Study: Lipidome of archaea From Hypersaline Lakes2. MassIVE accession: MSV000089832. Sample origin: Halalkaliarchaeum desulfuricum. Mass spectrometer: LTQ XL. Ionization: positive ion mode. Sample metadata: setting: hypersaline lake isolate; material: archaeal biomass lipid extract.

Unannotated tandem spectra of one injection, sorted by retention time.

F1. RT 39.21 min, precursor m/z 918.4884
mass	643.6245	887.6586	641.3602	271.0971	751.7056	807.8843	901.8227	671.8942	888.7461	899.6037	672.7875	363.0565	752.7462	642.7778	808.7103	650.9335	902.8496	289.1121	900.6744	454.7567	535.6775	577.5778
norm. int.	100	50	44	41	37	25	25	22	19	17	15	14	13	13	10	9	9	8	7	5	5	4

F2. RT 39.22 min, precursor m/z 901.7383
mass	883.6694	869.7668	884.6312	249.1078	870.6414	882.9992	881.7757	867.7586	869.0063	733.8064	231.1073	603.4388	217.0209	529.4383	337.4095
norm. int.	100	50	41	25	19	17	15	8	6	3	3	2	1	1	1

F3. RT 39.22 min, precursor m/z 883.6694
mass	249.0598	529.3604	585.4012	603.3417	337.3427	586.5194	231.1395	449.4470	530.3591	217.0052	604.3992	305.1332	491.5255	357.3455	435.4497	250.1078	436.4436	653.6169	605.5457	571.4785	339.3938	211.2441
norm. int.	100	78	72	42	23	19	17	11	11	8	6	5	5	5	5	4	3	3	3	3	2	2

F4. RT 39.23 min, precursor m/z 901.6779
mass	883.6884	881.7173	869.7280	882.8845	249.0947	867.7128	884.8249	868.6880	603.4968	870.7615	733.7873	453.5386	731.7243	604.5250	231.1841	216.9879	621.5132	529.4713	789.7971	250.1109	622.6329	747.8667
norm. int.	100	82	47	42	41	37	21	17	10	7	6	3	3	2	2	2	2	2	1	1	1	1

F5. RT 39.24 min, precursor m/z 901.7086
mass	883.5714	869.5723	884.8050	249.0426	870.6913	733.6400	231.1746	881.7027	867.6899	734.7628	529.2844
norm. int.	100	39	26	17	9	5	4	3	2	1	1

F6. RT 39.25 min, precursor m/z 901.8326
mass	883.6260	869.7319	884.7056	249.0621	870.7744	881.6395	868.9710	867.6848	231.0151	603.4507	733.8082	734.7365
norm. int.	100	40	38	22	18	13	5	4	3	2	2	1

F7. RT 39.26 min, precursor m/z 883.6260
mass	249.0716	585.4152	529.3695	603.4666	230.9568	586.5517	530.4548	357.3798	604.5548	449.5287	217.0031	571.5101	250.0114	491.5662	211.2076	193.0460	865.9045	583.5024	304.9019	572.4710	653.9026	527.4874
norm. int.	100	64	55	40	15	13	10	8	7	6	6	6	5	4	3	3	2	2	2	2	2	2

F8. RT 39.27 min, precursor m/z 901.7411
mass	883.7151	881.6547	882.8721	869.8438	249.1190	867.6649	884.6664	868.8851	870.8745	231.0468	603.5779	733.7506	585.5259	621.6187	529.2119	734.6388	250.0863	731.6421	335.3439	337.2469	453.5427	590.5658
norm. int.	100	89	50	48	46	38	29	19	11	7	6	5	4	3	2	2	2	1	1	1	1	1

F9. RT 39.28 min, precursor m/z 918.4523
mass	643.4332	751.7659	641.3588	271.1196	887.6922	671.7911	901.7366	888.6575	807.7584	899.7451	672.6671	902.7905	457.2733	650.8199	644.4849	455.5441	363.1459	289.0868	752.7219	900.7050	453.4991	649.7993
norm. int.	100	42	33	30	30	28	20	19	18	11	8	7	7	7	7	6	6	6	6	6	5	5

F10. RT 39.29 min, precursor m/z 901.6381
mass	883.7173	869.6019	884.6650	249.0535	870.7393	881.6836	882.8412	867.7073	231.1480	733.6400	603.3342	529.4532	217.1008	585.5836
norm. int.	100	47	37	24	17	16	11	8	3	2	2	2	1	1

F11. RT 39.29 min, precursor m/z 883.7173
mass	249.0897	585.4858	529.2943	603.3828	231.0820	586.4821	571.5306	435.4303	604.5312	449.4283	530.2995	217.1029	357.3566	653.7012	319.3943	249.9334	221.2389	635.5685	354.9759	306.2440	851.5020	320.3856
norm. int.	100	68	64	58	22	16	11	11	9	9	9	6	6	5	4	4	2	2	2	1	1	1

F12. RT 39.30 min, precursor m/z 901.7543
mass	883.7650	881.6696	869.7079	882.9233	249.1470	867.6109	884.7710	868.6103	870.7184	603.4628	231.1172	585.5035	621.5416	733.7144	529.4756	790.0435	604.2924	337.2894	732.8842	250.1868	217.0604	731.3682
norm. int.	100	85	59	50	45	36	32	23	21	11	7	5	3	2	2	2	2	2	1	1	1	1
